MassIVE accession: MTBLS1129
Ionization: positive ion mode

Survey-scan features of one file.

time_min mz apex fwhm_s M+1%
6.96 195.992 2.2e3 71 -
6.97 217.104 6.8e3 15 -
6.97 282.903 3.3e3 22 -
6.97 309.204 1.2e4 3 17
6.97 297.240 5.3e3 5 18
6.97 229.139 3.8e3 22 -
6.97 371.173 3.2e3 2 -
6.97 266.935 2.8e3 34 -
6.98 400.378 4.6e3 3 27
6.98 472.366 3.5e3 4 -
6.98 606.554 2.7e3 25 28
6.98 359.241 2.6e3 3 -
6.99 734.569 3.8e3 26 -
6.99 389.230 2.7e3 4 -
7.00 441.186 8.7e3 3 23
7.01 316.056 1.1e4 2 -
7.01 101.951 8.9e3 2 -
7.01 231.907 7.0e3 5 -
7.01 100.112 4.5e3 2 -
7.01 167.991 4.5e3 2 -
7.01 147.090 3.1e3 1 -
7.01 204.890 2.3e3 2 -
7.01 370.350 2.1e3 4 -
7.02 560.409 2.4e3 3 -
7.02 111.018 2.1e3 5 -
7.02 566.274 8.3e3 4 33
7.02 480.405 6.7e3 3 31
7.02 399.216 5.0e3 3 -
7.02 588.256 3.7e3 4 -
7.02 403.231 2.4e3 4 -
7.03 269.643 7.6e3 4 28
7.03 302.616 2.6e3 4 -
7.03 477.227 1.4e4 4 21
7.03 538.244 8.9e3 4 26
7.03 518.254 5.9e3 4 25
7.03 461.262 5.7e3 4 21
7.03 501.297 5.4e3 3 56
7.03 310.309 5.3e3 4 -
7.03 583.266 2.9e3 4 -
7.03 579.265 2.9e3 4 -
